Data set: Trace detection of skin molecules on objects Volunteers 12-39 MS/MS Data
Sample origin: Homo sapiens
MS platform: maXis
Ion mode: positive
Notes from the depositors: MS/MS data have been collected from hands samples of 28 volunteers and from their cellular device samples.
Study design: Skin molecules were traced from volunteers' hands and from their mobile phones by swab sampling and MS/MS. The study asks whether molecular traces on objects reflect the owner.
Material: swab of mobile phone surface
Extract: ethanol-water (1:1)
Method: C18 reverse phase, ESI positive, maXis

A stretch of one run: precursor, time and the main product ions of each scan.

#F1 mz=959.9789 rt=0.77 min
m/z            abundance %
-----------------------------
183.926        5
198.089        6
273.202        6
423.226        7
536.116        5
545.378        7
604.578        5
736.884        2
770.247        7
772.473        2
832.911        6
839.950        2
868.768        8
876.222        4
883.838        7
885.530        4
916.479        3
928.213        15
944.424        3
948.480        4
949.245        4
950.575        4
950.992        6
957.522        6
957.565        4
957.981        7
958.021        4
959.967        100

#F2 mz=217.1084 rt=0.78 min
m/z            abundance %
-----------------------------
84.957         15
150.005        20
154.948        20
162.928        23
166.976        28
176.973        32
198.946        10
213.950        27
217.107        100

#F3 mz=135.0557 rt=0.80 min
m/z            abundance %
-----------------------------
106.029        11
106.991        11
120.998        12
125.003        10
125.045        13
129.084        20
135.052        100

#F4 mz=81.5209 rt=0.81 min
m/z            abundance %
-----------------------------
79.018         100
79.954         11

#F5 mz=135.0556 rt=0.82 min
m/z            abundance %
-----------------------------
95.031         9
97.986         9
106.961        16
115.993        10
119.996        12
132.029        12
135.053        100

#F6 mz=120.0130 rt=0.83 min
m/z            abundance %
-----------------------------
97.027         98
109.040        83
111.859        100

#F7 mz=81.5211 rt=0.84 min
m/z            abundance %
-----------------------------
79.018         100

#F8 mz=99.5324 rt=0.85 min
m/z            abundance %
-----------------------------
99.051         100
99.120         12
100.025        22

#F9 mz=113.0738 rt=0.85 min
m/z            abundance %
-----------------------------
86.059         83
87.065         34
88.021         34
97.058         37
113.070        100

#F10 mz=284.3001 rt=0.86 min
m/z            abundance %
-----------------------------
85.103         88
99.116         100
107.932        46
112.993        45
127.111        55
131.108        38
135.114        65
142.087        38
169.208        47
178.059        51
181.180        30
183.207        62
188.938        48
192.194        28
210.956        53
213.912        46
223.098        39
224.970        50
229.156        36
241.041        25
243.058        63
245.034        7
257.238        45
263.941        42
265.254        45
268.946        37

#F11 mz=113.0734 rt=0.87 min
m/z            abundance %
-----------------------------
86.059         100
86.943         24
87.061         34
113.071        93

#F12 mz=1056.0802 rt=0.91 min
m/z            abundance %
-----------------------------
114.103        30
135.058        32
136.075        24
195.055        29
321.332        4
355.141        32
366.937        36
543.384        27
620.921        28
663.832        21
683.866        38
754.665        26
791.817        14
809.649        30
890.366        10
934.873        10
943.802        28
943.986        100
944.069        30
944.976        32
945.026        33
945.807        26
945.978        17
947.165        10
953.215        26
953.356        15
1005.934       25
1006.010       19
